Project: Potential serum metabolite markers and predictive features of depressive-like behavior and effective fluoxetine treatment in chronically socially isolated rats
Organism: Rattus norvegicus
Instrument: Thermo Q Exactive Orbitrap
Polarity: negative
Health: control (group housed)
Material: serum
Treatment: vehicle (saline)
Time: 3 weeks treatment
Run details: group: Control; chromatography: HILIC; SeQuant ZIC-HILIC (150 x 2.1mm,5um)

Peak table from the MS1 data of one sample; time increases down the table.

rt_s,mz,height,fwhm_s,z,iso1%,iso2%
952,143.8662,5.6e4,17,-,-,-
952,203.1043,5.2e4,17,-,-,-
952,196.8854,3.0e4,17,-,-,-
952,186.9302,2.9e4,17,-,-,-
952,162.8949,2.9e4,119,-,-,-
952,185.8460,2.6e4,17,-,-,-
952,97.9604,2.1e4,17,-,-,-
952,152.8961,1.9e4,17,-,-,-
952,260.8729,1.8e4,13,-,-,-
952,208.9742,1.8e4,26,-,-,-
952,181.9385,1.1e4,20,-,-,-
952,154.9198,1.1e4,13,-,-,-
956,187.1207,2.4e5,20,-,-,-
956,118.9054,1.8e5,149,-,-,-
956,274.1407,1.3e5,17,-,-,-
956,255.1075,1.3e4,20,-,-,-
956,95.0257,9.6e3,53,-,-,-
956,112.0054,9.1e3,30,-,-,-
959,146.9397,4.5e5,281,-,-,-
959,101.0254,3.0e5,23,-,-,-
959,230.9970,2.5e5,14,-,-,-
959,192.9294,1.3e5,14,-,-,-
959,187.9425,7.8e4,14,-,-,-
959,146.9245,6.9e4,14,-,-,-
959,362.8751,6.4e4,14,-,-,-
959,232.9313,5.5e4,27,-,-,-
959,89.0161,5.3e4,40,-,-,-
959,145.9427,3.5e4,14,-,-,-
959,229.9526,3.3e4,37,-,-,-
959,197.8904,3.3e4,23,-,-,-
959,229.9372,3.2e4,20,-,-,-
959,90.9340,2.9e4,14,-,-,-
959,148.9198,2.7e4,20,-,-,-
959,180.9004,2.5e4,10,-,-,-
959,186.9346,1.5e4,33,-,-,-
959,245.9472,9.8e3,23,-,-,-
959,80.9172,9.4e3,99,-,-,-
959,122.8996,7.9e3,112,-,-,-
962,77.0154,1.3e4,30,-,-,-
966,154.0557,1.4e5,13,-,-,-
966,136.0526,7.5e4,10,-,-,-
969,331.1135,4.8e5,13,1,10,-
969,318.1427,4.3e5,13,-,-,-
969,222.0500,4.0e5,17,1,8,-
969,162.0710,3.9e5,13,-,-,-
969,137.0368,2.2e5,13,-,-,-
969,253.9871,2.2e5,17,-,-,-
969,217.0581,2.0e5,17,1,6,-
969,118.0816,1.9e5,13,-,-,-
969,162.0772,1.8e5,13,-,-,-
969,340.1246,1.6e5,17,-,-,-
969,118.0424,1.5e5,13,-,-,-
969,93.0466,9.4e4,13,-,-,-
969,231.0611,7.4e4,17,-,-,-
969,145.0517,7.2e4,215,-,-,-
969,274.0115,6.9e4,17,-,-,-
969,149.0465,6.8e4,70,-,-,-
969,294.9899,5.9e4,17,1,16,-
969,363.0506,5.2e4,13,-,-,-
969,282.0052,5.0e4,17,-,-,-
969,108.0579,4.6e4,13,-,-,-
969,133.0154,4.6e4,17,-,-,-
969,129.0206,4.5e4,106,-,-,-
969,212.0214,4.2e4,23,-,-,-
969,209.9976,4.2e4,13,-,-,-
969,399.1009,3.9e4,17,-,-,-
969,100.0576,3.9e4,13,-,-,-
969,262.9978,3.6e4,17,-,-,-
969,109.0420,3.4e4,36,-,-,-
969,244.0938,3.1e4,20,-,-,-
969,372.0618,2.8e4,10,-,-,-
969,216.1357,2.6e4,16,-,-,-
969,268.0424,2.1e4,13,-,-,-
969,192.0367,2.0e4,17,-,-,-
969,408.1127,2.0e4,13,-,-,-
969,127.0412,1.8e4,60,-,-,-
969,214.0181,1.8e4,20,-,-,-
969,255.9875,1.6e4,13,-,-,-
969,119.0263,1.5e4,46,-,-,-
969,176.0449,1.5e4,20,-,-,-
969,171.0671,1.5e4,26,-,-,-
969,127.0049,1.5e4,30,-,-,-
969,128.0542,1.4e4,47,-,-,-
969,389.0721,1.4e4,17,-,-,-
969,146.0258,1.3e4,70,-,-,-
969,72.0091,1.1e4,23,-,-,-
969,321.9743,1.1e4,13,-,-,-
969,121.0722,1.1e4,73,-,-,-
969,132.0760,1.0e4,159,-,-,-
969,303.2325,9.8e3,23,-,-,-
969,140.0113,9.7e3,66,-,-,-
972,89.0223,3.1e5,46,-,-,-
972,135.0311,1.9e5,33,-,-,-
972,190.0396,4.9e4,17,-,-,-
972,226.0699,2.8e4,13,-,-,-
972,290.0367,2.4e4,20,-,-,-
972,154.0824,1.6e4,13,-,-,-
972,157.0516,1.3e4,109,-,-,-
972,165.0566,1.1e4,159,-,-,-
972,399.0278,1.1e4,13,-,-,-
972,166.0447,9.6e3,20,-,-,-
975,239.0400,1.0e5,23,-,-,-
975,89.0141,3.8e4,46,-,-,-
975,275.0872,1.4e4,23,-,-,-
979,61.9882,4.7e5,17,-,-,-
979,126.9371,4.0e5,13,-,-,-
979,66.0097,5.9e4,265,-,-,-
979,266.0756,5.6e4,20,-,-,-
979,248.0510,2.7e4,20,-,-,-
982,101.0254,3.3e5,20,-,-,-
982,89.0223,2.8e5,33,-,-,-
982,132.8690,2.2e5,13,-,-,-
982,146.9671,1.9e5,10,-,-,-
982,155.8752,1.1e5,16,-,-,-
982,157.8730,6.0e4,13,-,-,-
982,89.0349,4.1e4,17,-,-,-
982,115.0220,2.1e4,47,-,-,-
982,112.9910,1.6e4,23,-,-,-
985,251.0772,3.9e4,73,-,-,-
985,309.0792,2.0e4,20,-,-,-
985,77.0156,1.5e4,36,-,-,-
985,238.9497,1.2e4,27,-,-,-
985,207.9317,9.6e3,30,-,-,-
985,110.0010,9.5e3,46,-,-,-
985,452.9230,8.8e3,30,-,-,-
985,127.0045,7.9e3,33,-,-,-
989,201.0386,3.4e5,20,1,7,-
989,131.0725,1.4e5,221,-,-,-
989,285.1178,5.9e4,20,-,-,-
989,584.3229,3.2e4,13,-,-,-
989,173.0443,2.4e4,13,-,-,-
989,287.0847,1.9e4,13,-,-,-
989,258.0815,1.5e4,20,-,-,-
989,122.0341,1.4e4,90,-,-,-
989,221.0309,1.4e4,63,-,-,-
989,150.9924,1.0e4,40,-,-,-
989,204.0485,9.0e3,20,-,-,-
992,567.3330,4.5e5,13,-,-,-
992,263.1358,2.2e5,13,-,-,-
992,319.0343,1.5e5,13,-,-,-
992,369.1977,1.4e5,13,-,-,-
992,182.1100,1.3e5,13,-,-,-
992,132.0808,1.2e5,13,-,-,-
992,273.0290,1.1e5,13,-,-,-
992,114.0573,7.9e4,13,-,-,-
992,437.2477,6.8e4,10,-,-,-
992,209.0814,6.5e4,13,-,-,-
992,229.1183,4.9e4,13,-,-,-
992,557.3041,3.9e4,13,-,-,-
992,165.0900,3.8e4,13,-,-,-
992,251.1002,3.3e4,13,-,-,-
992,236.1002,2.9e4,13,-,-,-
992,383.1927,2.6e4,13,-,-,-
992,148.0449,2.0e4,102,-,-,-
992,88.0411,1.8e4,66,-,-,-
992,410.2110,1.8e4,13,-,-,-
992,303.0620,1.8e4,20,-,-,-
992,161.0230,1.7e4,60,-,-,-
992,270.0909,1.2e4,36,-,-,-
992,287.0971,1.2e4,13,-,-,-
992,157.0879,1.1e4,248,-,-,-
992,129.0400,1.0e4,152,-,-,-
992,153.0315,9.8e3,106,-,-,-
995,91.0293,2.4e5,20,-,-,-
995,202.1203,1.1e5,10,-,-,-
995,342.1894,5.2e4,13,-,-,-
995,280.0912,4.8e4,13,-,-,-
995,151.0523,2.6e4,20,-,-,-
999,189.1251,3.5e5,13,-,-,-
999,236.0654,1.1e5,13,-,-,-
999,253.0555,7.6e4,13,-,-,-
999,89.0018,4.4e4,17,-,-,-
999,226.0367,2.2e4,10,-,-,-
999,335.1569,1.9e4,27,-,-,-
1002,229.9374,8.6e3,92,-,-,-
1005,101.0253,3.4e5,13,-,-,-
1005,174.0027,2.1e5,17,-,-,-
1005,146.9841,3.7e4,17,-,-,-
1009,219.1353,8.9e4,13,-,-,-
1009,89.0469,6.2e4,10,-,-,-
1009,112.9909,1.3e4,36,-,-,-
1012,225.0997,3.8e5,13,1,9,-
1012,133.0518,1.7e4,116,-,-,-
1012,155.0473,1.5e4,56,-,-,-
1012,164.9483,1.2e4,40,-,-,-
1012,175.0257,1.0e4,30,-,-,-
1012,121.0420,9.9e3,182,-,-,-
1012,205.0540,7.9e3,17,-,-,-
1012,289.0488,7.8e3,26,-,-,-
1015,291.0284,4.2e5,13,1,9,3
1015,213.0861,2.6e5,13,-,-,-
1015,391.1284,2.2e5,13,-,-,-
1015,135.0311,2.1e5,40,-,-,-
1015,153.1135,1.6e5,13,-,-,-
1015,129.9769,1.4e5,20,-,-,-
1015,332.0316,1.2e5,17,1,16,-
1015,274.1771,9.7e4,13,-,-,-
1015,280.9994,8.8e4,17,-,-,-
1015,102.9579,7.8e4,146,-,-,-
1015,119.0362,7.2e4,182,-,-,-
